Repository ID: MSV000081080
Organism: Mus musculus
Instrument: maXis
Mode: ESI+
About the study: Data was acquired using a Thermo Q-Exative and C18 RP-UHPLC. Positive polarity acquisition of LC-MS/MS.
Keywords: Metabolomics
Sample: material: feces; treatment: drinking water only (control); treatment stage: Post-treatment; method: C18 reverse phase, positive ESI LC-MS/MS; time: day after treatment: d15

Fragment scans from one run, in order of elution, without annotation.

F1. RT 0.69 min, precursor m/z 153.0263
mz,intensity
89.035,20
94.042,14
107.046,21
110.085,13
113.965,14
116.049,27
117.057,100
119.050,29
120.046,14
121.080,15
128.051,56
130.020,14
144.043,41
145.055,47

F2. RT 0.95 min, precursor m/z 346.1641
mz,intensity
120.080,10
150.054,10
166.083,11
168.084,10
171.078,11
184.076,11
185.085,20
186.090,33
246.115,19
284.129,39
285.100,21
285.137,100
286.140,38
346.165,60

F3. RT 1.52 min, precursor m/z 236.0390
mz,intensity
105.034,71
116.049,30
144.044,27
146.062,26
161.048,25
162.055,91
178.049,38
184.006,39
200.001,87
202.019,97
210.044,27
218.013,67
219.014,25
220.029,100

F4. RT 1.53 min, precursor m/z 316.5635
mz,intensity
105.033,25
162.056,100
163.061,18
174.023,11
208.060,16
210.043,12
220.029,13
236.024,21
238.041,15
246.008,13
254.034,21
264.019,13
274.034,16
282.028,28

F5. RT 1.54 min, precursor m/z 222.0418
mz,intensity
77.039,31
105.033,100
107.049,43
117.058,25
133.079,37
162.054,33
173.985,23
184.006,46
184.992,35
200.001,85
202.021,36
210.010,20
218.011,45
220.025,42

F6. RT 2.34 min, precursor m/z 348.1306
mz,intensity
120.080,12
122.067,11
132.044,55
137.048,10
146.059,12
151.088,10
163.005,12
216.112,13
233.097,11
244.109,36
248.139,14
330.118,100
331.121,16
348.129,78

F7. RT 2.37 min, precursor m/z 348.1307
mz,intensity
120.045,7
132.044,55
132.082,10
133.052,10
136.075,8
137.047,12
170.060,6
201.126,12
244.109,40
249.117,8
313.094,9
330.119,100
331.119,19
348.131,32

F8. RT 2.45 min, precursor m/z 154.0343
mz,intensity
104.048,4
106.025,4
107.018,4
108.052,4
117.058,16
118.062,8
120.026,5
128.050,100
129.050,11
130.067,6
134.976,4
145.054,12
146.060,52
146.961,4

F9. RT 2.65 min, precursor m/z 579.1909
mz,intensity
120.081,5
138.061,4
156.075,3
236.134,3
245.087,4
260.053,4
293.013,100
294.016,14
295.009,9
307.124,4
309.169,11
311.029,4
311.144,3
312.022,4

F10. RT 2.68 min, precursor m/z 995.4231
mz,intensity
113.062,7
129.056,8
138.059,20
168.068,26
171.066,10
186.076,31
187.146,8
204.088,49
314.123,18
315.126,7
424.182,14
561.362,100
562.364,29
563.367,12

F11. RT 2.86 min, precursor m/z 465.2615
mz,intensity
86.096,64
120.081,54
127.090,50
131.082,90
136.076,100
159.078,88
171.114,54
173.129,85
175.119,63
226.084,50
242.148,85
243.108,57
289.156,52
417.220,50

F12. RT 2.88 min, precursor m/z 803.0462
mz,intensity
138.053,33
180.067,14
182.048,14
184.074,100
195.078,23
203.091,13
204.084,26
221.090,13
222.079,13
226.147,15
281.115,17
299.123,42
331.146,14
755.388,14

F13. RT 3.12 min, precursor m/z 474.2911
mz,intensity
86.096,54
112.075,44
114.090,43
116.068,44
136.073,44
147.114,65
157.098,90
157.132,97
161.065,42
201.126,55
205.119,55
225.160,100
253.151,42
323.088,64

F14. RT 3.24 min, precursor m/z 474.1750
mz,intensity
120.080,2
148.076,2
179.072,2
206.118,3
236.126,2
249.072,2
255.101,3
279.125,2
299.118,2
353.114,2
359.147,2
455.255,2
472.274,2
474.175,100

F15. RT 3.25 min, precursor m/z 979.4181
mz,intensity
129.055,22
138.056,26
168.066,39
186.076,47
187.108,38
199.182,20
204.087,100
304.187,22
395.264,26
413.277,21
424.182,32
530.353,98
531.357,38
964.435,21

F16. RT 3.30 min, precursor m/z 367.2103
mz,intensity
107.086,11
110.072,10
115.052,11
120.081,25
137.059,11
161.135,11
162.091,10
172.061,11
180.106,10
266.168,11
313.185,10
314.215,10
365.204,12
367.209,100

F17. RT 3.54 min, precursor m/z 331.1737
mz,intensity
145.103,6
187.108,6
195.119,5
201.108,8
215.121,13
227.090,5
245.068,9
247.073,7
259.153,100
260.154,16
267.100,7
273.167,10
329.189,17
331.172,82

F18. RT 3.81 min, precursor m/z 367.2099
mz,intensity
92.060,23
130.067,23
161.134,22
175.156,24
182.076,25
183.116,26
197.133,25
211.120,43
239.185,43
247.168,21
250.118,23
314.212,22
365.196,28
367.210,100

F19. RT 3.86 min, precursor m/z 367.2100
mz,intensity
81.069,12
109.103,12
119.083,16
135.079,12
162.092,16
195.099,15
201.163,14
220.149,12
285.186,17
314.213,18
321.219,16
332.221,16
365.194,16
367.210,100

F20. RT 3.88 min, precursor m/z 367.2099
mz,intensity
112.111,9
114.056,12
120.084,19
136.090,11
159.112,10
162.019,17
179.076,9
183.112,11
221.134,14
244.086,10
314.212,20
332.220,27
349.200,11
367.210,100

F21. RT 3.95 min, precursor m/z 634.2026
mz,intensity
500.214,4
518.226,6
534.219,3
536.235,100
537.238,29
538.235,11
554.245,8
555.247,4

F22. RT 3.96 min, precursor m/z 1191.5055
mz,intensity
337.254,10
462.267,100
463.270,31
464.269,7
480.277,69
481.280,23
498.288,71
499.290,22
516.298,17
1013.576,10
1014.584,7
1031.589,11
1032.595,6
1111.546,6

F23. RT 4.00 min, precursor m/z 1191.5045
mz,intensity
337.253,17
462.267,100
463.269,29
464.269,7
480.277,63
481.283,25
498.288,63
499.291,21
516.296,17
1013.577,9
1014.584,9
1031.589,11
1033.592,6
1111.553,10

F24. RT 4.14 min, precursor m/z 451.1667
mz,intensity
110.072,28
133.098,29
156.078,23
211.066,36
229.074,33
235.098,21
247.086,43
253.108,24
333.178,30
351.185,100
369.062,32
369.196,31
376.203,22
377.206,28

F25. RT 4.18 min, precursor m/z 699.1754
mz,intensity
369.064,100
370.069,16
387.075,75
388.078,18
389.083,4
405.088,3
656.186,4

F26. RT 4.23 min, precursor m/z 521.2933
mz,intensity
137.058,4
147.119,4
213.126,4
243.089,12
250.108,4
337.258,4
378.153,12
449.270,69
450.275,20
451.281,4
456.307,5
518.297,4
519.328,7
521.293,100

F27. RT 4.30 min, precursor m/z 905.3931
mz,intensity
167.074,1
175.074,1
177.058,3
184.075,1
195.102,1
325.106,1
336.177,1
460.179,1
589.239,1
611.249,1
844.919,1
903.166,1
903.379,4
905.395,100

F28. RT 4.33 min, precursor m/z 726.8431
mz,intensity
110.071,50
136.076,100
171.076,38
189.086,39
209.102,28
217.082,60
251.102,30
251.151,27
279.098,30
340.144,25
382.246,32
453.221,24
584.319,22
697.409,23

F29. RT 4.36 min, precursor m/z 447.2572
mz,intensity
124.077,7
140.107,4
293.213,3
375.234,100
376.240,19
377.242,5
445.257,5
447.257,72

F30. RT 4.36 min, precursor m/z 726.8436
mz,intensity
110.071,31
136.075,100
171.074,44
189.087,45
217.082,67
251.153,28
263.140,24
279.098,40
322.183,21
340.146,30
382.244,49
447.272,22
495.175,24
584.319,29

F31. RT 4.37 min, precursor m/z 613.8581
mz,intensity
86.096,43
175.118,43
199.098,34
217.082,63
232.139,44
233.172,37
245.075,100
263.137,51
316.113,78
322.245,43
462.263,64
484.245,33
502.261,43
611.315,35

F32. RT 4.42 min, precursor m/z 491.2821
mz,intensity
107.086,3
126.020,4
183.112,4
209.133,12
211.062,3
229.074,3
351.185,5
351.230,6
369.195,4
419.261,95
420.264,24
476.243,4
489.309,3
491.282,100

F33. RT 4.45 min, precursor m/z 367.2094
mz,intensity
137.095,28
147.086,18
171.118,21
173.099,18
176.112,21
187.151,22
210.136,27
224.128,30
252.081,20
297.157,20
351.207,22
365.198,24
365.224,19
367.205,100

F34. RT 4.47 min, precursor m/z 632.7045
mz,intensity
110.070,33
120.081,100
130.088,21
147.111,28
233.165,69
258.108,24
260.198,26
261.161,24
263.143,21
305.169,20
350.219,21
371.192,19
536.235,50
537.239,28

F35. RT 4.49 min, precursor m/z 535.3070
mz,intensity
126.019,5
137.058,4
142.941,6
147.120,5
148.006,4
148.060,4
249.183,5
410.292,14
463.288,77
464.292,19
465.289,5
533.259,4
533.343,12
535.308,100

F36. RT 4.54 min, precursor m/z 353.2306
mz,intensity
107.085,10
120.079,8
145.103,12
158.083,26
165.088,8
206.113,9
241.067,8
259.215,8
298.116,9
305.083,9
316.192,8
335.268,13
351.218,9
353.229,100

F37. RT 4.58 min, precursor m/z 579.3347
mz,intensity
147.115,4
177.053,7
203.147,4
265.037,4
497.285,4
507.313,39
507.405,4
508.321,6
543.283,5
559.348,4
576.317,4
577.278,5
577.326,8
579.335,100

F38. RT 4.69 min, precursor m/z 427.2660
mz,intensity
123.075,5
133.102,7
137.060,4
145.100,5
157.101,7
159.120,5
161.090,4
175.108,4
211.144,5
221.133,4
371.208,6
371.270,4
425.281,5
427.265,100

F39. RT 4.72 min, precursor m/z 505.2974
mz,intensity
144.091,3
147.115,3
157.104,3
159.113,4
355.261,6
375.232,3
385.214,3
433.277,91
434.280,22
435.285,5
502.321,3
505.298,100

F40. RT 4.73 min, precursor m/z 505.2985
mz,intensity
133.102,3
433.277,91
434.279,20
435.281,4
503.341,3
505.297,100

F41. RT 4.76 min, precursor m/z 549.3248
mz,intensity
144.110,2
158.920,2
197.131,3
303.178,2
476.262,2
477.302,56
478.306,14
479.310,4
528.201,2
529.345,3
531.345,2
532.334,2
547.356,11
549.324,100

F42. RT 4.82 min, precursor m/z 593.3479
mz,intensity
199.150,4
281.150,5
319.242,4
337.253,8
355.262,9
371.208,7
373.269,4
387.210,5
389.221,6
431.275,6
462.266,10
521.329,32
522.333,10
593.350,100

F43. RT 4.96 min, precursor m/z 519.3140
mz,intensity
171.094,2
215.118,2
447.293,81
448.296,23
449.298,3
517.347,4
519.313,100

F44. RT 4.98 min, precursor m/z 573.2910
mz,intensity
116.067,20
120.080,20
126.054,14
154.050,22
170.083,22
172.098,14
177.053,13
263.138,22
267.133,14
283.166,100
284.168,15
311.159,32
463.235,12
571.311,26

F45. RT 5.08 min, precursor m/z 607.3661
mz,intensity
137.061,3
166.088,10
177.049,3
210.163,3
271.148,3
289.151,5
298.114,3
487.267,3
529.229,3
535.346,46
536.347,11
537.357,4
588.308,3
607.366,100

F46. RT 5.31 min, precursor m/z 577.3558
mz,intensity
116.071,2
120.081,2
142.938,2
176.107,3
188.143,2
245.164,2
263.139,3
289.191,8
317.186,2
505.335,52
506.338,13
507.340,4
577.356,100

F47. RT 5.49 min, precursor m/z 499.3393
mz,intensity
109.101,11
133.097,6
142.940,5
143.088,8
145.097,7
163.117,6
210.120,5
451.276,5
479.276,6
481.263,6
484.326,7
496.249,5
497.321,33
499.339,100

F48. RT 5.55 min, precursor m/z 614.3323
mz,intensity
162.055,100
163.058,12
206.046,21
207.046,5
224.055,10
245.152,3
337.252,3
355.263,29
356.267,10

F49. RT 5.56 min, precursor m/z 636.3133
mz,intensity
184.032,4
246.038,100
246.172,3
247.042,19
322.236,3
355.213,4
356.262,6
413.264,23
414.269,8
445.182,4
462.320,7
506.283,4
563.375,13
636.311,46

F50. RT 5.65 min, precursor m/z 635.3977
mz,intensity
246.038,8
247.040,2
505.335,1
563.377,31
564.381,10
565.381,2
635.398,100

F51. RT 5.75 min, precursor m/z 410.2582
mz,intensity
105.071,100
146.104,76
147.117,77
159.117,79
186.140,75
189.027,80
195.144,88
201.163,74
255.210,76
259.062,85
259.170,73
353.253,77
355.257,76
392.241,92

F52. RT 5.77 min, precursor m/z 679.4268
mz,intensity
109.028,7
239.179,6
265.206,6
337.236,12
371.260,8
411.248,12
412.265,6
445.223,7
469.196,6
474.178,6
621.414,7
659.429,7
677.415,15
679.423,100

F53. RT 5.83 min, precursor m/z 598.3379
mz,intensity
146.061,100
147.064,13
161.134,4
162.055,12
190.051,31
208.060,16
215.181,4
227.145,5
245.157,5
337.251,4
355.264,42
356.268,13
373.276,4
437.196,5

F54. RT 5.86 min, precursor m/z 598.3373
mz,intensity
128.049,4
146.060,100
147.064,10
159.115,5
162.056,7
173.132,3
190.051,25
199.150,4
208.062,17
245.154,6
337.256,5
355.263,39
356.266,16
373.271,5

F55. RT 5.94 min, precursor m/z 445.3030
mz,intensity
81.078,10
105.071,10
169.097,10
174.092,8
175.112,9
185.125,9
189.161,15
201.162,9
211.148,13
267.087,13
351.188,10
425.321,9
443.286,13
445.301,100

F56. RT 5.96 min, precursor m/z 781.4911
mz,intensity
128.074,4
296.202,3
335.213,4
348.164,3
353.244,4
355.261,6
356.274,4
357.277,4
561.778,3
582.159,4
619.510,4
709.472,8
710.470,9
781.490,100

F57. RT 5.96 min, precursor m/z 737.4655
mz,intensity
126.039,3
333.181,4
351.187,4
437.193,6
438.191,4
458.846,4
495.813,3
533.165,3
540.493,4
550.779,3
665.441,9
666.442,6
735.458,4
737.466,100

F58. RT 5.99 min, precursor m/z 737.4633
mz,intensity
95.086,5
136.080,6
295.235,6
362.264,6
379.241,5
425.240,6
437.186,6
438.197,10
665.444,12
720.264,5
720.414,5
735.358,7
735.431,5
737.466,100

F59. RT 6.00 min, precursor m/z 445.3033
mz,intensity
107.088,8
119.084,7
121.070,6
124.087,8
133.101,7
153.087,8
174.129,10
175.113,11
262.142,6
406.335,8
410.258,8
425.309,8
426.318,10
445.301,100

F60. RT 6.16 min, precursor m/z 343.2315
mz,intensity
95.085,38
109.101,51
123.115,33
133.101,31
148.077,30
225.083,30
231.092,40
279.236,29
305.177,33
316.216,32
317.179,34
325.223,35
325.721,31
335.190,100
